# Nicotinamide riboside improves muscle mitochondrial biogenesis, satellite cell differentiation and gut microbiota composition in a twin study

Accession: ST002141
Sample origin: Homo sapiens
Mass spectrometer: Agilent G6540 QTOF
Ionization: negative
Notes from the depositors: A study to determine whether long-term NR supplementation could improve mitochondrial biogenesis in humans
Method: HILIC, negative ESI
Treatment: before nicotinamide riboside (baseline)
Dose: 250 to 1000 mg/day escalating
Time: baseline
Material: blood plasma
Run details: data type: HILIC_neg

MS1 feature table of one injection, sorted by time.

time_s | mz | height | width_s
104 | 274.994 | 1.0e3 | 9
104 | 392.994 | 9.9e2 | 4
104 | 428.996 | 8.9e2 | 10
104 | 394.992 | 8.2e2 | 13
104 | 753.002 | 8.2e2 | 6
104 | 521.005 | 7.8e2 | 8
105 | 224.998 | 1.1e3 | 4
105 | 256.986 | 1.1e3 | 18
105 | 466.993 | 9.7e2 | 8
105 | 499.002 | 8.6e2 | 6
106 | 480.999 | 1.1e3 | 21
106 | 500.999 | 1.1e3 | 16
106 | 530.998 | 8.4e2 | 4
106 | 791.001 | 8.2e2 | 8
106 | 348.998 | 8.1e2 | 8
106 | 743.008 | 8.0e2 | 23
106 | 458.993 | 1.2e3 | 18
106 | 318.984 | 1.2e3 | 6
106 | 381.156 | 1.1e3 | 6
106 | 338.998 | 1.1e3 | 9
106 | 382.997 | 1.0e3 | 29
106 | 602.995 | 8.8e2 | 7
106 | 619.003 | 8.6e2 | 24
106 | 703.000 | 8.1e2 | 27
107 | 605.000 | 9.2e2 | 12
107 | 539.001 | 9.0e2 | 5
107 | 596.995 | 8.3e2 | 10
107 | 354.995 | 8.3e2 | 25
107 | 250.994 | 8.2e2 | 9
107 | 799.003 | 8.0e2 | 61
107 | 536.999 | 9.7e2 | 21
107 | 328.987 | 9.4e2 | 11
107 | 594.996 | 9.3e2 | 32
107 | 853.010 | 8.9e2 | 9
107 | 553.000 | 8.6e2 | 21
107 | 701.001 | 8.5e2 | 34
107 | 755.005 | 8.1e2 | 7
108 | 363.001 | 9.3e2 | 6
108 | 418.995 | 9.2e2 | 4
108 | 296.996 | 9.1e2 | 10
108 | 747.009 | 8.4e2 | 11
108 | 449.001 | 8.1e2 | 13
108 | 288.994 | 7.8e2 | 4
108 | 262.995 | 7.7e2 | 6
109 | 342.992 | 1.1e3 | 21
109 | 608.998 | 9.9e2 | 13
109 | 546.995 | 8.7e2 | 16
109 | 627.000 | 8.6e2 | 14
109 | 769.001 | 8.3e2 | 28
109 | 330.999 | 8.1e2 | 7
109 | 230.988 | 8.0e2 | 29
109 | 312.994 | 1.1e3 | 17
109 | 514.995 | 9.9e2 | 9
109 | 192.991 | 9.4e2 | 7
109 | 670.995 | 7.8e2 | 11
110 | 422.998 | 1.1e3 | 8
110 | 368.992 | 9.2e2 | 13
110 | 304.989 | 8.4e2 | 11
110 | 302.990 | 8.2e2 | 24
110 | 413.000 | 7.9e2 | 4
110 | 567.002 | 7.8e2 | 5
110 | 402.997 | 7.8e2 | 6
110 | 416.997 | 1.0e3 | 14
110 | 599.002 | 9.2e2 | 6
110 | 442.995 | 8.9e2 | 16
110 | 656.999 | 8.5e2 | 12
110 | 675.000 | 8.2e2 | 61
110 | 372.995 | 7.8e2 | 9
111 | 504.995 | 1.1e3 | 6
111 | 508.993 | 9.4e2 | 19
111 | 424.993 | 9.3e2 | 32
111 | 606.998 | 8.8e2 | 28
111 | 773.009 | 8.7e2 | 9
111 | 588.990 | 8.5e2 | 4
112 | 603.004 | 1.0e3 | 16
112 | 454.996 | 9.8e2 | 7
112 | 512.997 | 8.7e2 | 10
112 | 707.003 | 8.6e2 | 32
112 | 647.001 | 1.2e3 | 18
112 | 502.998 | 1.0e3 | 38
112 | 702.999 | 8.5e2 | 33
112 | 654.996 | 8.4e2 | 12
113 | 466.997 | 1.1e3 | 21
113 | 464.998 | 1.1e3 | 32
113 | 480.311 | 1.1e3 | 4
113 | 438.996 | 9.7e2 | 40
113 | 336.993 | 9.2e2 | 21
113 | 316.992 | 7.8e2 | 10
114 | 360.991 | 1.2e3 | 12
114 | 118.993 | 1.1e3 | 12
114 | 470.998 | 9.7e2 | 15
114 | 384.990 | 9.2e2 | 7
114 | 226.991 | 8.9e2 | 6
114 | 614.993 | 8.3e2 | 9
114 | 560.998 | 8.0e2 | 9
114 | 478.997 | 1.2e3 | 21
114 | 672.997 | 1.0e3 | 15
114 | 342.986 | 9.5e2 | 9
114 | 350.990 | 9.2e2 | 8
114 | 250.995 | 8.9e2 | 4
